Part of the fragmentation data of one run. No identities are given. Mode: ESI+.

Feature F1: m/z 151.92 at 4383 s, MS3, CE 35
mz <- c(132.166)
intensity <- c(999)

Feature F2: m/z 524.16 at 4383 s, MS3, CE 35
mz <- c(398.192)
intensity <- c(999)

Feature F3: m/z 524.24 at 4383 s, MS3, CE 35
mz <- c(398.367)
intensity <- c(999)

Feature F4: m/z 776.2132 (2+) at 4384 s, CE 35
mz <- c(519.199, 595.222, 727.223, 758.381, 471.150, 550.784, 759.689, 854.653, 650.719, 501.489)
intensity <- c(999, 952, 934, 705, 676, 530, 521, 489, 430, 426)

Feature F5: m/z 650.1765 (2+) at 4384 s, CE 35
mz <- c(524.080)
intensity <- c(999)

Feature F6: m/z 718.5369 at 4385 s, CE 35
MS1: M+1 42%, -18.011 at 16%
mz <- c(577.515)
intensity <- c(999)

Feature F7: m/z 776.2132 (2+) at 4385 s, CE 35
mz <- c(758.380, 650.855, 711.528, 523.814, 382.224, 749.958, 471.159, 542.645, 759.039, 524.630)
intensity <- c(999, 451, 188, 165, 163, 151, 146, 132, 116, 109)

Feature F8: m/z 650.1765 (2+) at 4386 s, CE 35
mz <- c(524.206)
intensity <- c(999)

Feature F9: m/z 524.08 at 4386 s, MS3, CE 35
mz <- c(398.177)
intensity <- c(999)

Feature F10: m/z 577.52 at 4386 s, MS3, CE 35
mz <- c(265.245, 247.451, 238.962, 503.732, 312.709, 315.140, 237.236, 221.289, 177.119, 339.267)
intensity <- c(999, 358, 313, 225, 159, 156, 137, 128, 116, 90)

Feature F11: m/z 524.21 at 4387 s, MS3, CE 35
mz <- c(398.187, 398.809)
intensity <- c(999, 51)

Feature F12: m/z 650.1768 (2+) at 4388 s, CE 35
mz <- c(524.071)
intensity <- c(999)

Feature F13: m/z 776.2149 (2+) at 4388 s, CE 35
mz <- c(842.286, 736.718, 524.504, 711.240, 583.536, 878.797, 1173.642, 826.609, 490.807, 1026.177)
intensity <- c(999, 922, 644, 544, 514, 480, 478, 464, 362, 308)

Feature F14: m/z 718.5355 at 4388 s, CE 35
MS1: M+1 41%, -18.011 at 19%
mz <- c(577.565, 576.871)
intensity <- c(999, 133)

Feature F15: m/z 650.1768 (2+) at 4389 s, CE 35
mz <- c(524.161)
intensity <- c(999)

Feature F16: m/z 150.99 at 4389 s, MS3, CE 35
mz <- c(123.000)
intensity <- c(999)

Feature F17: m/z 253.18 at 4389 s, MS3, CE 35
mz <- c(150.951, 169.330, 205.683, 167.809)
intensity <- c(999, 163, 134, 128)

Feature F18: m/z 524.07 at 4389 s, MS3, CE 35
mz <- c(398.179)
intensity <- c(999)

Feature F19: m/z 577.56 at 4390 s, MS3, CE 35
mz <- c(265.293, 239.079, 321.210, 204.949, 303.182, 340.518, 191.090, 247.151, 297.392, 245.197)
intensity <- c(999, 806, 220, 214, 174, 164, 152, 150, 143, 134)

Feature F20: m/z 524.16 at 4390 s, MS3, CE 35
mz <- c(398.250)
intensity <- c(999)

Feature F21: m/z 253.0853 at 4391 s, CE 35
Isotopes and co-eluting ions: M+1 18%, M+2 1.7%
mz <- c(151.018, 225.093, 128.978, 226.170, 197.205, 167.140, 129.852, 238.137, 239.235)
intensity <- c(999, 133, 130, 124, 74, 71, 66, 46, 43)

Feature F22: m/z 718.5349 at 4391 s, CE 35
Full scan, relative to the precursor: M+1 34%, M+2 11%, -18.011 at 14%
mz <- c(577.601)
intensity <- c(999)

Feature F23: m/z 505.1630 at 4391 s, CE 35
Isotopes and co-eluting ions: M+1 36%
mz <- c(253.258, 254.256, 255.075, 456.537, 365.408, 489.597, 488.774, 462.417, 418.924, 275.284)
intensity <- c(999, 641, 440, 216, 191, 172, 159, 153, 138, 126)

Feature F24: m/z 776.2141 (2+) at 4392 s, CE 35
mz <- c(738.432, 758.642, 732.691, 489.256, 524.985, 718.143, 650.670, 703.267, 1167.774, 251.743)
intensity <- c(999, 674, 411, 390, 383, 316, 293, 283, 233, 200)

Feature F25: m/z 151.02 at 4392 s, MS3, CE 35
mz <- c(107.106, 123.216)
intensity <- c(999, 326)

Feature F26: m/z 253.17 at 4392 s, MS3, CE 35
mz <- c(250.032, 151.045)
intensity <- c(999, 920)

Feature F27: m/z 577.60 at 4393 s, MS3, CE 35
mz <- c(265.354, 239.207, 247.234, 503.458, 321.387, 237.101, 279.340, 266.200, 391.707, 209.317)
intensity <- c(999, 472, 357, 194, 135, 119, 107, 95, 87, 75)

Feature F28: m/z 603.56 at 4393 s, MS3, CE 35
mz <- c(265.236, 339.196, 529.593, 247.339, 321.506, 217.338, 190.996, 195.207, 429.247, 189.044)
intensity <- c(999, 441, 423, 170, 157, 93, 69, 68, 58, 52)

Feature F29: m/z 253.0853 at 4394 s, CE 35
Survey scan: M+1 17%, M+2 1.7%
mz <- c(151.028, 225.222, 238.088, 141.137, 197.004, 239.100, 152.081, 185.107, 183.026)
intensity <- c(999, 215, 174, 109, 99, 83, 79, 65, 57)

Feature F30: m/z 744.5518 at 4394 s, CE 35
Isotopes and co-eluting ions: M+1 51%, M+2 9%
mz <- c(603.536)
intensity <- c(999)

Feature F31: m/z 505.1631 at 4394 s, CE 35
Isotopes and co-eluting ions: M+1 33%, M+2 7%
mz <- c(254.216, 253.155, 255.158, 489.479, 366.254, 365.191, 488.421, 343.176, 493.348, 161.192)
intensity <- c(999, 563, 341, 327, 187, 156, 144, 128, 110, 107)

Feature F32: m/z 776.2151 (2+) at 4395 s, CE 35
mz <- c(758.785, 506.821, 702.712, 525.076, 946.994, 718.738, 522.639, 1057.745, 542.032, 740.424)
intensity <- c(999, 501, 364, 322, 319, 256, 255, 253, 243, 229)

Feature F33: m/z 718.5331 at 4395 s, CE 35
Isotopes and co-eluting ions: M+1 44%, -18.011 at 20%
mz <- c(577.568, 578.657)
intensity <- c(999, 417)

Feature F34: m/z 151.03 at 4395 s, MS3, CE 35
mz <- c(122.999)
intensity <- c(999)

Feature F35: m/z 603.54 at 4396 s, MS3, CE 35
mz <- c(265.207, 339.402, 529.888, 511.738, 568.618, 247.431)
intensity <- c(999, 128, 100, 96, 68, 65)

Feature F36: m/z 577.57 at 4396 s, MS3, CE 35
mz <- c(265.213, 238.992, 247.274, 368.761, 311.174, 219.121, 162.974)
intensity <- c(999, 753, 346, 186, 117, 105, 85)

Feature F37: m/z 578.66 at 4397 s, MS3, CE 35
mz <- c(266.340, 239.166, 219.626, 265.298, 238.194, 261.375, 240.121, 504.828, 223.222, 205.230)
intensity <- c(999, 958, 576, 387, 330, 310, 251, 243, 232, 144)

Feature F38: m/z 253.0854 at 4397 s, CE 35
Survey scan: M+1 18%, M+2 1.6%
mz <- c(150.963, 238.148, 151.984, 225.087, 128.889, 239.075, 179.112, 185.175)
intensity <- c(999, 221, 115, 96, 84, 76, 54, 51)

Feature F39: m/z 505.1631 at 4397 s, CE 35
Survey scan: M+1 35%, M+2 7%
mz <- c(253.171)
intensity <- c(999)

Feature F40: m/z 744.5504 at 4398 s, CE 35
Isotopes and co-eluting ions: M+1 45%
mz <- c(603.533)
intensity <- c(999)

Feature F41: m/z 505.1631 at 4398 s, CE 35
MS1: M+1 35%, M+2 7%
mz <- c(254.224, 471.055, 255.189, 413.323, 447.251, 381.155, 253.280, 419.337, 461.123, 498.705)
intensity <- c(999, 577, 533, 515, 514, 513, 505, 413, 347, 341)

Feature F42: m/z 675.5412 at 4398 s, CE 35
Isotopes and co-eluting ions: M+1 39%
mz <- c(657.660, 652.925, 598.205, 644.302, 353.324, 533.623, 534.649, 592.938, 507.974, 446.291)
intensity <- c(999, 210, 190, 181, 124, 121, 108, 88, 83, 80)

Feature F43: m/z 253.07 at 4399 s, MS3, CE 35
mz <- c(150.983, 238.054, 183.127, 197.162, 239.475, 179.032)
intensity <- c(999, 91, 79, 70, 63, 56)

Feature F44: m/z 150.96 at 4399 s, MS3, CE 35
mz <- c(95.075, 122.981, 75.979, 106.944)
intensity <- c(999, 647, 186, 185)

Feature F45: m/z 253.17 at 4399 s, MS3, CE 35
mz <- c(151.001, 238.054, 195.065, 128.761, 231.765)
intensity <- c(999, 230, 112, 70, 65)

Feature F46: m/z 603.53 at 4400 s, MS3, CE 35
mz <- c(321.232, 599.534, 247.221, 339.490, 529.693, 265.254, 307.206, 534.832, 323.107, 195.315)
intensity <- c(999, 975, 948, 838, 772, 583, 402, 327, 297, 251)

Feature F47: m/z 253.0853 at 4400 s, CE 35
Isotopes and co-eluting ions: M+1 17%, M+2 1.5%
mz <- c(150.982, 238.109, 152.046, 225.024, 239.203, 129.035, 167.103, 225.986)
intensity <- c(999, 230, 154, 151, 119, 65, 48, 46)

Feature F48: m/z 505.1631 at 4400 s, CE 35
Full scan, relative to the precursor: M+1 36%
mz <- c(253.091)
intensity <- c(999)

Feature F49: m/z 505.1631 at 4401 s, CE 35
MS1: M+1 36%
mz <- c(254.129, 253.230, 488.190, 321.380, 487.305, 419.471, 364.243, 399.228, 339.373, 391.814)
intensity <- c(999, 944, 676, 277, 228, 224, 216, 186, 181, 146)

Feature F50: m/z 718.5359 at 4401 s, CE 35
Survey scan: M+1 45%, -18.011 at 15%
mz <- c(577.543, 578.570)
intensity <- c(999, 642)

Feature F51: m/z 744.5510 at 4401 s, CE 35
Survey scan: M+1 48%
mz <- c(604.637, 603.556)
intensity <- c(999, 150)

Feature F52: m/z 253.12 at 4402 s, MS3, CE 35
mz <- c(150.908, 237.987, 185.089, 225.032, 191.099, 155.006, 129.075)
intensity <- c(999, 156, 89, 59, 50, 43, 41)

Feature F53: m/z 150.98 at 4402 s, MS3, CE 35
mz <- c(106.941, 123.127)
intensity <- c(999, 619)

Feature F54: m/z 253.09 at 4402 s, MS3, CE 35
mz <- c(151.092, 120.679, 237.849, 76.873, 251.090)
intensity <- c(999, 291, 140, 127, 75)

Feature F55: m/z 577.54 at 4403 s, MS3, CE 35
mz <- c(265.285, 239.180, 503.571, 165.202, 247.590, 502.957, 321.585, 219.026)
intensity <- c(999, 554, 332, 243, 140, 135, 134, 110)

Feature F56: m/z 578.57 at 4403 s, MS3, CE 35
mz <- c(266.058, 251.300, 503.652, 323.238, 265.249, 247.065, 332.242, 248.263, 240.703, 521.729)
intensity <- c(999, 526, 486, 272, 270, 219, 201, 139, 129, 94)

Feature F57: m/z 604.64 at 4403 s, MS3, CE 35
mz <- c(265.308, 266.180, 322.650, 340.381, 530.764, 323.562, 387.618, 178.811, 339.253, 203.409)
intensity <- c(999, 610, 566, 415, 362, 336, 326, 305, 288, 218)

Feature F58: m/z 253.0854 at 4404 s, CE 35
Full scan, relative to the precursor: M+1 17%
mz <- c(150.996, 238.060, 152.029, 225.120, 128.930, 185.136, 238.940, 197.151, 226.136)
intensity <- c(999, 231, 166, 144, 92, 51, 45, 44, 42)

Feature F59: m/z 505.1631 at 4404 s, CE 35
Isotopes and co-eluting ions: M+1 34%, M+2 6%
mz <- c(253.082)
intensity <- c(999)

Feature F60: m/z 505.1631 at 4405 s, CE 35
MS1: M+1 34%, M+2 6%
mz <- c(254.196, 253.225, 461.029, 449.954, 447.027, 460.300, 471.293, 489.075, 365.441, 263.223)
intensity <- c(999, 986, 361, 312, 269, 218, 177, 170, 169, 154)

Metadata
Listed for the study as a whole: food metagenome, blank sample
MS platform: LTQ-FT (Thermo Fisher Scientific)
This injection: organism: food metagenome; food: Cheeses (processed)
Project: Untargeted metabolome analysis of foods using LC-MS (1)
